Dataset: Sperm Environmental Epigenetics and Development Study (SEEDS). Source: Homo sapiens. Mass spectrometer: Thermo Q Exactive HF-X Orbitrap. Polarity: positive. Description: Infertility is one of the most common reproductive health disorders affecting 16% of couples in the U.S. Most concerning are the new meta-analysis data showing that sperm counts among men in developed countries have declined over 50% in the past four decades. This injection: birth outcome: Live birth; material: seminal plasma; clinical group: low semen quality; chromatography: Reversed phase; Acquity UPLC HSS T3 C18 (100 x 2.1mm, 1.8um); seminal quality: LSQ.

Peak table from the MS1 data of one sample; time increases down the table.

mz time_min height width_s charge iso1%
167.0340 0.78 1.4e6 6 - -
201.1234 0.78 1.4e6 11 - -
139.0867 0.78 1.1e6 18 - -
95.0604 0.78 1.1e6 17 - -
97.0397 0.78 1.0e6 52 - -
190.0710 0.79 2.6e7 3 - -
128.0707 0.79 2.0e7 10 - -
134.1176 0.79 1.0e7 6 - -
127.1231 0.79 5.8e6 17 - -
100.0394 0.79 1.5e6 16 - -
102.6169 0.79 1.4e6 11 - -
98.9842 0.81 1.8e7 6 - -
102.1152 0.81 1.5e7 9 - -
657.2354 0.81 1.5e7 3 1 25
103.0390 0.81 1.2e7 18 - -
333.1403 0.81 1.2e7 4 - -
231.0975 0.81 9.8e6 4 - -
837.2993 0.81 7.1e6 3 - -
232.0816 0.81 6.1e6 3 - -
85.0886 0.81 4.6e6 10 - -
111.0918 0.81 3.1e6 11 - -
293.0979 0.81 2.6e6 7 - -
247.0425 0.81 1.2e6 5 - -
250.0921 0.81 1.2e6 6 - -
115.0390 0.82 2.3e7 5 - -
143.0340 0.82 5.7e6 7 - -
242.0151 0.82 3.2e6 5 - -
192.0326 0.82 1.8e6 4 - -
109.0761 0.82 9.3e5 23 - -
148.0605 0.84 2.7e7 5 - -
145.0496 0.84 2.2e7 6 - -
187.0578 0.84 2.0e7 6 1 7
128.0707 0.84 2.0e7 27 1 7
319.1400 0.84 6.5e6 4 - -
260.0764 0.84 6.3e6 3 - -
93.6019 0.84 5.2e6 10 - -
292.9588 0.84 3.9e6 6 - -
214.0710 0.84 3.4e6 4 - -
185.0421 0.84 2.7e6 8 - -
278.1003 0.84 2.4e6 4 - -
198.0286 0.84 2.1e6 4 - -
423.2097 0.84 2.0e6 8 - -
334.1242 0.84 1.9e6 6 - -
362.5036 0.86 2.7e7 4 3 53
319.4857 0.86 2.5e7 4 3 43
216.6263 0.86 2.2e7 4 2 19
249.0983 0.86 1.5e7 5 - -
169.1336 0.86 1.4e7 5 - -
173.0921 0.86 1.4e7 3 - -
478.7254 0.86 7.8e6 4 2 37
272.1295 0.86 7.5e6 3 - -
296.3957 0.86 7.4e6 3 - -
150.9689 0.86 6.9e6 9 - -
221.1033 0.86 6.5e6 8 - -
200.0918 0.86 6.1e6 5 - -
543.2527 0.86 5.0e6 4 - -
146.0449 0.86 4.5e6 4 - -
591.7846 0.86 3.9e6 4 2 76
272.3804 0.86 3.6e6 3 - -
150.0775 0.86 3.3e6 4 - -
194.0483 0.86 3.1e6 4 - -
278.1532 0.86 3.1e6 3 - -
272.6272 0.86 2.8e6 4 - -
405.1615 0.86 2.8e6 4 - -
267.1012 0.86 2.5e6 4 - -
664.2900 0.86 2.4e6 3 - -
101.0598 0.86 1.5e6 18 - -
71.0730 0.86 1.5e6 11 - -
289.0906 0.86 1.4e6 5 - -
675.2459 0.87 2.7e7 4 - -
314.6377 0.87 1.4e7 4 - -
178.0428 0.87 1.4e7 3 - -
113.0234 0.87 7.9e6 4 - -
141.0659 0.87 5.6e6 5 - -
467.5434 0.87 5.3e6 5 - -
365.0859 0.87 5.3e6 4 2 28
111.0078 0.87 4.0e6 5 - -
338.0837 0.87 3.6e6 13 - -
451.1673 0.87 3.4e6 4 - -
276.9640 0.87 2.9e6 4 - -
698.2313 0.87 2.5e6 7 - -
291.0686 0.87 1.4e6 7 - -
342.1588 0.87 1.0e6 5 - -
284.1295 0.89 5.9e6 4 - -
331.6585 0.89 3.0e6 5 - -
185.0922 0.89 2.0e6 14 - -
350.1444 0.89 1.9e6 4 - -
191.5897 0.89 1.7e6 4 - -
204.1057 0.89 1.6e6 9 - -
119.0833 0.91 1.9e7 5 - -
174.0874 0.91 3.9e6 5 - -
299.0848 0.91 3.4e6 7 - -
349.1105 0.91 1.6e6 17 - -
467.1374 0.91 1.6e6 4 - -
219.0976 0.93 1.6e7 7 - -
400.5180 0.93 1.3e7 5 - -
235.1652 0.93 1.2e7 5 - -
72.0819 0.93 5.1e6 5 - -
138.0915 0.93 4.5e6 4 - -
180.0689 0.93 3.3e6 5 - -
